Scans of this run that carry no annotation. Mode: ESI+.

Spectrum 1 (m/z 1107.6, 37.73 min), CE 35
439.3:40
471.4:22
488.5:27
507.4:28
551.8:25
552.4:50
574.3:23
575.4:33
584.5:27
602.0:84
602.6:46
620.2:76
705.4:25
715.4:210
718.6:55
733.4:165
847.4:40
861.6:130
862.6:24
865.7:35
880.6:27
924.8:35
932.6:29
942.6:308
960.7:1000
1008.8:27
1071.6:34
1089.7:576

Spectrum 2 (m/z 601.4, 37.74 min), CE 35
227.1:16
228.2:13
242.3:11
247.2:11
355.2:144
357.3:12
369.3:36
375.3:196
387.4:170
436.4:138
454.4:1000
488.4:22
566.5:10
583.5:63
584.5:16

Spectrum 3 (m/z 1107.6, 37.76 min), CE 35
439.1:56
488.3:30
507.3:24
552.5:45
570.4:25
584.4:37
592.4:24
601.9:60
602.6:60
620.4:86
651.4:30
688.5:23
715.4:203
733.4:111
749.5:22
843.6:24
861.5:126
862.6:35
865.7:34
880.4:33
924.6:30
932.6:30
942.7:260
960.7:1000
1008.7:24
1071.9:43
1079.8:22
1089.7:607

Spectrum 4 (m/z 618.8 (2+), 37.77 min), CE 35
247.2:133
394.4:152
464.0:1000
472.3:129
479.4:219
488.3:429
505.3:139
531.1:136
531.7:166
535.3:247
545.5:590
551.8:136
553.5:147
590.8:278
598.3:149
600.0:334
600.6:376
601.4:734
608.9:311
636.6:137
730.5:537
731.7:194
749.6:228
862.1:229
862.7:164
926.6:200
990.7:184
991.7:301

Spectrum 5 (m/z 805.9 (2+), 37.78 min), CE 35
357.3:458
358.4:56
367.5:76
395.1:83
412.2:43
413.2:58
470.4:247
555.3:82
569.4:46
573.3:106
600.2:407
685.2:55
711.5:52
953.4:70
1024.4:124
1038.7:1000
1039.7:348
1123.5:262
1124.6:98
1141.6:152
1142.6:43
1198.8:892
1199.8:370
1236.6:220
1237.6:106
1254.7:442
1255.8:203
1368.9:45

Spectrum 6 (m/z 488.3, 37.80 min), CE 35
148.0:15
197.2:177
225.1:30
227.1:17
238.2:20
242.1:1000
247.2:122
255.4:12
256.3:93
296.4:43
323.4:217
324.3:49
341.3:757
375.3:86
384.3:22
385.4:24
452.4:27
453.4:41
470.4:98
471.3:14

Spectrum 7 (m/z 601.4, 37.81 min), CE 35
175.1:10
183.1:12
227.0:17
228.3:12
242.3:11
351.4:11
355.2:155
357.3:15
369.3:38
375.4:204
387.3:222
426.4:11
436.4:138
454.4:1000
488.4:23
566.5:11
583.5:57
584.5:30
591.5:20

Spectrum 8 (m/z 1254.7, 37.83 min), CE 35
507.4:16
552.3:29
586.5:30
618.3:17
620.3:27
636.3:44
654.3:24
699.5:55
704.3:17
715.5:16
722.5:28
731.4:25
733.4:18
749.4:164
767.3:100
834.6:17
835.5:23
844.4:28
862.0:25
862.6:177
865.6:20
880.6:103
1008.6:78
1071.7:20
1079.7:21
1089.7:256
1107.8:1000
1236.8:70

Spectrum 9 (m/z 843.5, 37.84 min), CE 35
243.2:17
311.1:17
355.6:57
356.3:89
375.4:65
387.4:138
388.3:24
438.3:17
441.3:59
454.5:48
455.6:24
456.4:27
469.2:153
488.4:42
555.3:26
565.6:26
569.4:18
583.5:24
597.4:121
601.4:65
611.4:24
668.5:40
678.6:195
696.5:1000
807.5:18
824.8:41
825.6:90
826.6:20

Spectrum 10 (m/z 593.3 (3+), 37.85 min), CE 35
346.2:29
367.1:144
385.1:56
416.8:34
452.3:65
453.0:29
478.2:29
496.3:99
510.0:340
514.1:149
519.6:27
525.6:115
531.5:93
566.6:228
569.5:99
575.0:24
575.6:582
576.4:27
581.5:688
611.2:28
624.1:1000
629.3:64
679.6:87
688.7:614
742.3:44
744.2:40
752.9:39
796.6:38

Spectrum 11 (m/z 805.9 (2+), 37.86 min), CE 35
357.3:390
367.1:85
385.1:33
395.2:61
412.3:36
413.3:32
464.3:35
470.4:223
545.3:33
555.3:66
569.5:37
573.3:84
599.9:317
685.0:42
711.7:44
788.1:30
826.6:29
953.4:55
1012.5:42
1024.5:115
1038.6:1000
1123.5:278
1141.6:150
1181.8:37
1198.7:949
1236.7:228
1254.6:457
1368.8:42

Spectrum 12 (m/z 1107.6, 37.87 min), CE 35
375.3:25
439.3:34
488.4:28
489.3:35
507.3:41
552.1:67
583.4:25
584.2:31
601.8:44
602.4:80
620.3:75
651.5:27
701.5:25
715.6:170
718.7:31
733.5:103
749.4:29
861.5:105
862.6:43
875.5:25
924.5:28
932.8:34
942.7:280
960.6:1000
1008.5:24
1071.9:63
1089.3:104
1089.9:461

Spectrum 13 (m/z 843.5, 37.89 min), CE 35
242.2:16
243.2:17
311.2:21
355.4:32
356.2:118
357.2:19
375.2:65
387.4:163
388.4:24
441.4:66
454.4:46
455.4:27
456.3:40
469.2:158
485.4:17
488.4:49
555.3:31
565.5:23
583.5:31
597.4:113
601.5:63
611.5:23
668.6:35
678.6:185
696.5:1000
824.6:38
825.6:109
826.7:29

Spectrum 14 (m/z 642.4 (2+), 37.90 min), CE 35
288.3:188
329.3:97
387.3:193
442.3:166
495.2:136
502.3:1000
513.4:292
533.5:562
542.5:652
566.6:175
584.4:473
601.6:911
623.8:76
632.7:68
665.3:184
682.9:98
683.5:369
700.6:769
764.5:225
771.7:990
782.4:578
842.6:766
897.7:117
955.8:370
996.5:277
1083.9:246
1091.7:126
1109.6:386

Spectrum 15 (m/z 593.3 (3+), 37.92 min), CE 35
346.3:28
367.2:139
385.2:60
416.8:56
452.3:94
478.2:31
496.2:110
507.2:46
509.9:286
510.5:29
513.5:38
514.2:122
519.4:24
525.5:107
531.4:99
566.5:222
569.5:115
575.4:733
581.4:697
624.0:1000
629.3:60
679.5:77
688.6:618
724.4:25
742.3:41
744.2:34
753.0:73
796.6:43

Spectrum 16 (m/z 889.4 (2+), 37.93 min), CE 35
322.3:149
453.4:248
514.3:127
566.4:176
590.4:920
611.2:153
629.3:364
688.6:240
719.5:823
742.3:305
796.6:169
825.0:253
832.6:527
857.4:261
871.5:1000
872.1:185
875.5:172
880.5:331
903.6:705
928.3:244
1018.7:800
1131.7:613
1246.8:364
1307.6:229
1325.7:129
1375.7:145
1438.7:173
1585.8:182

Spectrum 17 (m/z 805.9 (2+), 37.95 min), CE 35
357.3:518
358.3:66
367.1:108
395.2:107
412.2:53
413.3:58
470.4:282
471.4:51
545.3:56
555.3:77
573.3:99
599.9:341
600.5:128
684.9:51
787.9:55
953.3:60
1024.4:123
1038.7:1000
1039.7:365
1123.5:290
1124.6:94
1141.6:130
1198.7:936
1199.8:362
1236.7:246
1237.6:105
1254.6:479
1255.7:184

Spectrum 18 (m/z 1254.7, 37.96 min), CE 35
439.2:18
488.4:18
552.4:27
586.4:37
618.4:15
620.4:20
636.4:43
654.3:21
699.5:58
704.4:15
715.5:15
722.4:32
730.7:16
731.5:28
733.5:18
749.4:149
767.4:95
835.5:27
852.6:17
862.5:200
865.7:18
880.5:120
1008.6:80
1071.7:16
1079.7:20
1089.7:250
1107.7:1000
1236.8:67

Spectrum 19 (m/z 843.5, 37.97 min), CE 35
243.2:19
355.5:25
356.2:124
357.2:25
375.3:67
387.3:177
388.4:27
438.3:22
440.7:19
441.3:56
454.5:42
455.4:20
456.3:43
469.2:149
485.3:20
488.4:51
555.3:35
569.4:19
583.4:22
597.4:125
601.4:61
611.6:21
668.5:45
678.6:173
696.5:1000
824.6:40
825.7:119
826.7:21

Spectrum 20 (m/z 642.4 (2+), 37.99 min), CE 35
288.2:264
329.2:445
357.3:315
358.3:814
379.7:307
387.4:299
502.3:419
513.4:526
542.4:776
543.0:266
566.4:312
583.7:523
592.7:420
601.4:809
620.6:281
624.5:639
625.4:410
628.1:500
632.5:646
683.7:322
700.7:786
728.4:278
764.6:382
771.6:685
772.7:354
782.5:373
842.7:1000
939.1:325

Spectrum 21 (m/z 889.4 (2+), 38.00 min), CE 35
453.4:163
566.6:153
590.4:695
591.4:146
611.2:127
624.1:129
629.3:299
688.5:155
719.5:612
720.5:186
742.3:236
796.7:156
825.2:236
832.5:360
833.5:129
857.3:193
871.8:1000
875.4:140
880.6:693
903.6:469
904.7:196
928.4:186
1018.6:534
1019.6:184
1131.8:331
1132.8:173
1246.7:235
1438.7:133

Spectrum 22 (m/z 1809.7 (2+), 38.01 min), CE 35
657.3:46
1055.3:36
1153.2:30
1254.4:43
1327.7:106
1335.6:102
1400.6:52
1408.6:274
1412.8:51
1437.2:44
1481.7:178
1510.3:94
1518.2:87
1554.1:72
1580.0:51
1582.9:32
1591.2:317
1615.9:560
1664.1:1000
1664.9:26
1725.9:76
1736.7:76
1761.8:644
1766.0:27
1818.8:27
1907.7:28
1964.8:43
1981.1:48

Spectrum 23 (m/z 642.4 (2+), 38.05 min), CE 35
288.3:290
343.5:191
357.6:271
358.5:353
478.0:234
496.5:208
502.5:805
533.3:364
534.1:281
542.3:365
566.5:368
571.7:235
584.3:368
601.5:949
618.6:205
624.2:585
632.6:319
633.6:209
665.3:326
683.4:406
700.6:1000
771.7:713
782.7:517
842.9:604
953.5:210
955.9:703
996.6:559
1109.6:364

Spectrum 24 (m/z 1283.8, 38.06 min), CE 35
387.4:191
424.0:27
438.1:31
485.4:27
495.3:33
549.4:25
566.2:130
584.1:26
584.7:27
638.2:25
665.4:134
683.4:48
700.5:26
764.4:43
771.7:35
782.6:29
842.8:39
879.5:37
955.8:39
978.6:33
996.5:33
1066.9:46
1183.0:34
1204.8:32
1239.9:1000
1248.9:29
1265.8:219
1266.9:149

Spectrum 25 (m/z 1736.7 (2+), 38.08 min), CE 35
657.2:39
819.2:28
893.3:41
1055.2:41
1072.1:51
1144.9:38
1153.1:28
1254.6:109
1327.7:95
1335.6:133
1346.4:26
1408.5:284
1412.8:87
1420.5:75
1489.8:36
1510.0:60
1518.1:142
1554.0:42
1591.2:1000
1592.8:43
1615.9:747
1663.7:59
1707.9:39
1711.7:33
1719.1:29
1761.9:354
1965.1:64
1981.0:68

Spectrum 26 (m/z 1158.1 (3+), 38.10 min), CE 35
358.3:336
653.2:659
660.7:328
722.8:378
741.5:328
743.8:224
793.2:401
826.6:413
855.8:280
880.4:177
920.9:199
954.5:444
1041.9:142
1051.2:136
1060.6:541
1079.9:366
1114.0:460
1121.8:184
1127.1:414
1131.5:176
1211.0:316
1254.6:540
1287.3:213
1315.4:391
1319.2:1000
1327.5:352
1493.4:402
1517.6:445

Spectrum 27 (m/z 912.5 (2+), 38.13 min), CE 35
378.2:37
447.2:35
534.2:33
560.3:74
629.3:67
647.4:62
665.4:30
667.7:40
673.3:41
699.5:94
724.2:75
742.5:55
760.5:80
780.8:79
836.5:73
894.6:38
1028.6:58
1029.6:48
1046.6:1000
1047.7:400
1125.7:56
1159.8:75
1160.8:40
1246.7:82
1247.8:52
1333.9:173
1334.9:106
1447.0:37

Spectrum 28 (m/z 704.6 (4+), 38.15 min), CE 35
503.7:212
512.7:271
517.3:181
526.4:321
547.4:192
575.3:205
576.3:236
585.1:279
641.7:557
668.1:218
672.9:196
673.9:223
677.0:372
686.6:340
688.5:196
695.9:231
717.9:242
732.6:1000
741.3:247
768.0:724
824.6:783
832.9:475
833.7:182
857.9:222
873.8:225
874.4:229
890.7:228
909.9:310

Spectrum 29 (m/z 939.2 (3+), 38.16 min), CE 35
535.5:278
585.0:267
669.4:481
677.2:270
765.6:297
893.6:346
1006.6:296
1069.7:337
1074.2:339
1075.0:270
1090.7:233
1091.4:259
1125.6:250
1135.7:245
1168.8:554
1169.8:240
1171.0:327
1236.9:1000
1238.0:396
1281.9:449
1335.7:296
1347.9:189
1352.9:426
1353.9:192
1364.8:255
1451.9:493
1453.0:255
1463.9:211

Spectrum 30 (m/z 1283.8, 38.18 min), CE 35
387.3:220
438.2:26
485.5:24
495.4:50
502.4:39
537.4:26
566.4:114
584.3:57
665.5:107
683.4:63
771.5:44
782.7:38
842.6:35
879.7:23
897.4:32
955.8:41
978.7:25
1066.6:48
1169.8:31
1182.9:24
1204.8:26
1221.9:27
1223.0:27
1240.0:1000
1254.9:119
1256.0:33
1266.0:197
1267.0:105

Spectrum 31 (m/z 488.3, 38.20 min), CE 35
148.1:16
197.2:173
225.3:34
227.1:19
238.2:14
242.1:1000
247.1:135
256.1:96
296.3:46
323.3:209
324.3:50
341.3:769
374.8:11
375.5:87
384.3:26
385.3:33
389.3:11
452.4:37
453.4:40
469.3:13
470.4:117
471.3:25

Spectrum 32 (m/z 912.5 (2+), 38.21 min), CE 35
378.2:40
447.0:37
560.2:64
571.3:34
629.3:60
647.3:88
667.6:47
673.4:48
699.4:113
700.5:32
724.2:78
742.5:62
760.4:89
780.8:73
836.6:81
894.9:65
1028.7:51
1029.7:48
1046.7:1000
1047.7:417
1125.8:52
1159.7:86
1160.8:47
1246.8:100
1247.9:38
1333.9:180
1334.8:97
1446.9:41

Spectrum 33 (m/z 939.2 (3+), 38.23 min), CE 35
535.4:239
585.0:423
641.7:293
669.4:619
677.1:276
765.5:350
893.7:350
897.6:215
1006.6:318
1069.7:329
1074.5:524
1090.8:356
1091.5:229
1125.6:216
1135.7:247
1168.7:638
1169.8:252
1171.0:343
1236.8:1000
1238.0:516
1281.8:450
1282.8:226
1286.0:257
1335.7:275
1352.9:536
1364.9:228
1451.9:531
1453.0:301

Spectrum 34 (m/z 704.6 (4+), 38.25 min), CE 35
449.4:97
499.9:146
504.1:72
526.4:200
535.4:362
568.4:92
575.8:102
585.0:450
618.9:103
632.6:128
640.7:142
641.6:385
668.1:125
677.0:384
683.2:118
723.7:94
732.7:813
768.1:768
768.7:292
824.8:1000
841.3:126
857.7:287
874.3:745
890.7:314
897.6:111
909.5:161
910.3:130
960.3:371

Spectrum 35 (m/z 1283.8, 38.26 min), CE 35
387.4:197
438.2:26
495.3:29
502.4:29
537.4:27
549.3:31
566.3:109
584.5:35
638.3:28
665.4:88
683.5:65
764.6:49
771.6:49
782.7:46
842.7:36
879.5:30
897.4:32
955.7:43
978.5:43
996.7:26
1066.9:38
1182.8:32
1222.8:32
1239.9:1000
1241.8:35
1254.9:28
1265.9:214
1267.0:103

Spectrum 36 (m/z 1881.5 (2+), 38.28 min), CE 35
1103.7:202
1132.6:115
1136.6:202
1209.1:137
1260.3:162
1354.8:177
1395.8:151
1438.5:189
1506.7:50
1507.7:128
1538.6:120
1539.7:92
1572.6:44
1611.5:128
1630.0:130
1646.8:173
1719.7:172
1736.3:1000
1754.0:532
1789.9:165
1816.7:136
1821.8:109
1833.2:108
1842.0:264
1859.7:296

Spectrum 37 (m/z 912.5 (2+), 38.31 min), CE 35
378.2:36
447.2:33
560.3:73
571.4:33
629.3:62
647.5:63
667.7:47
673.3:42
699.5:111
700.5:33
724.2:80
742.5:50
760.4:81
780.8:86
836.5:75
894.7:42
895.3:37
1028.7:51
1029.7:52
1046.7:1000
1047.7:397
1125.7:59
1159.7:94
1160.8:34
1246.7:97
1247.8:56
1333.8:189
1334.8:106

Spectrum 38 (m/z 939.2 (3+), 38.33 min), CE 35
526.7:375
585.2:503
641.6:277
669.5:459
765.5:447
893.7:395
1006.7:383
1069.7:433
1074.6:614
1090.7:306
1091.4:374
1125.5:342
1135.8:316
1168.8:690
1169.8:303
1171.0:330
1236.7:1000
1237.8:899
1281.8:514
1282.9:301
1286.3:439
1335.7:309
1347.8:309
1352.9:538
1364.8:323
1452.0:655
1453.0:379
1463.8:308

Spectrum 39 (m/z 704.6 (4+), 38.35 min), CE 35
449.3:177
499.8:134
503.8:100
526.5:464
535.4:410
568.5:117
575.9:206
585.1:564
618.7:111
632.6:143
640.9:286
641.7:484
667.8:166
677.2:473
683.1:121
732.7:1000
768.0:998
768.6:276
798.4:100
824.6:905
825.2:188
841.1:120
857.7:344
874.3:913
890.6:497
897.6:146
909.8:227
960.3:408

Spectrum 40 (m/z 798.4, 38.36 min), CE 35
327.2:18
343.2:36
439.3:17
456.3:25
457.3:19
466.4:16
472.3:19
552.3:26
554.5:16
555.5:20
570.4:25
571.5:32
597.5:31
651.4:41
652.5:20
669.5:1000
698.5:35
726.6:32
753.6:51
754.5:15
761.6:16
762.7:16
763.6:21
768.5:15
770.5:288
779.6:253
780.6:166
781.5:123

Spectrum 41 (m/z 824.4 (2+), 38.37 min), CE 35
624.4:148
636.4:432
648.4:210
665.7:161
674.3:768
683.2:333
723.7:266
732.5:1000
733.2:227
737.6:182
747.4:199
755.5:145
765.5:734
766.5:149
768.2:286
805.5:448
806.8:314
893.7:577
994.7:162
1006.6:745
1007.6:145
1012.7:252
1135.7:567
1236.8:845
1237.9:214
1364.8:213
1402.9:377
1501.9:338

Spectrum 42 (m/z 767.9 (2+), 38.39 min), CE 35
246.2:76
503.9:86
511.3:133
529.3:100
595.8:98
619.2:150
624.4:96
636.4:276
648.4:93
665.8:101
674.4:1000
683.0:387
739.5:81
747.5:186
749.4:838
750.4:189
759.1:154
893.7:430
899.6:102
1006.6:592
1007.7:155
1135.5:155
1190.6:108
1236.7:346
1237.7:142
1289.9:247
1290.8:85
1388.7:255

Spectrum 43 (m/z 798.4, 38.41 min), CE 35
327.2:19
343.3:39
454.4:14
456.3:22
457.4:18
466.3:18
472.3:17
552.4:18
554.5:14
555.5:15
570.4:27
571.5:32
597.6:23
651.5:29
652.5:19
659.5:14
669.5:1000
698.4:38
726.5:34
752.9:17
753.6:37
762.9:15
763.6:15
768.5:14
770.5:270
779.7:218
780.6:169
781.5:115

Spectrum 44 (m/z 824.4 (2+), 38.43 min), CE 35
619.2:167
624.4:149
636.4:367
642.5:133
648.5:160
674.3:721
683.2:260
723.5:208
732.6:1000
747.3:187
761.6:133
765.4:751
768.2:272
805.6:352
806.6:213
807.3:144
893.6:565
1006.7:682
1007.7:138
1012.7:204
1135.7:467
1236.8:812
1237.9:194
1364.8:154
1402.8:337
1403.9:144
1501.8:281
1502.9:136

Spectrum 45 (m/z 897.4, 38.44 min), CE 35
343.3:18
571.5:13
651.4:12
669.5:325
768.5:20
770.5:25
780.5:16
781.6:13
798.6:1000
852.6:11
869.6:334
878.8:11
879.7:28
880.6:34

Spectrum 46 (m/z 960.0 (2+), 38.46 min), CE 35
457.4:177
458.3:239
566.8:167
602.3:172
664.7:270
676.5:450
710.3:169
769.2:460
785.0:345
819.3:562
845.7:318
887.7:266
914.2:236
916.5:283
924.8:1000
931.9:214
933.7:310
941.7:410
942.5:170
943.2:786
945.6:277
950.6:224
961.8:159
1003.0:186
1023.5:239
1046.4:189
1063.7:244
1164.4:347

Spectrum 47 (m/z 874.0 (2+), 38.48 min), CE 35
636.5:368
674.4:355
712.5:232
723.6:247
732.7:575
741.5:306
742.6:176
759.2:194
765.5:676
768.2:1000
808.3:251
813.1:245
836.6:177
854.8:232
856.5:267
893.6:309
1006.7:599
1020.7:358
1021.5:182
1038.8:215
1111.8:303
1135.7:395
1236.7:931
1346.9:195
1347.8:269
1364.8:491
1501.8:302
1600.9:186

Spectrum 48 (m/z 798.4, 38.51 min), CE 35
327.3:19
343.3:40
439.3:15
456.3:20
457.4:14
472.3:17
552.4:17
555.5:18
570.5:25
571.5:28
597.5:28
624.4:13
651.5:35
652.5:21
659.4:13
669.5:1000
698.5:29
726.6:25
753.6:49
754.6:14
762.6:15
763.6:20
768.5:13
769.9:33
770.6:239
779.6:211
780.6:160
781.5:113

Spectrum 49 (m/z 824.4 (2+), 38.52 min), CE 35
624.3:143
636.4:358
648.4:163
674.0:293
674.8:435
682.9:239
723.7:266
732.7:1000
737.5:217
747.6:203
755.5:165
765.5:610
768.2:197
805.5:352
806.5:207
807.4:188
893.5:581
894.6:135
1006.7:582
1007.8:153
1012.6:214
1135.7:415
1236.7:797
1237.8:197
1303.7:146
1364.8:140
1402.8:329
1501.8:296

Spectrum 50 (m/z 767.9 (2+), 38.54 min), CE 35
511.2:186
619.3:285
624.4:189
636.4:511
665.2:204
673.9:515
674.7:1000
682.9:315
683.6:182
732.7:187
747.4:341
748.5:149
749.5:894
750.6:350
759.0:393
759.7:150
893.6:634
894.7:267
899.6:231
1006.6:875
1007.7:319
1135.7:313
1236.7:575
1237.8:199
1289.8:336
1290.7:201
1388.8:295
1389.8:202

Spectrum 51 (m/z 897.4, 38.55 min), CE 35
343.3:17
571.4:10
651.5:12
669.5:330
768.5:16
770.7:16
780.6:18
781.5:10
798.5:1000
852.5:12
869.6:349
878.8:10
879.7:26
880.6:37

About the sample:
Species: Homo sapiens
Acquired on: Thermo LTQ XL
Study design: In-gel proteomic characterization of pooled exercise-induced sweat to deepen coverage of the sweat protein content. Pooled sweat was separated on two SDS-PAGE gels with different loading (peptide-based vs protein-based), and gel slices were analysed.
Material: sweat
Fraction: gel slice J
Treatment: exercise on treadmill
Method: gel loaded with 2ug_Protein
Study: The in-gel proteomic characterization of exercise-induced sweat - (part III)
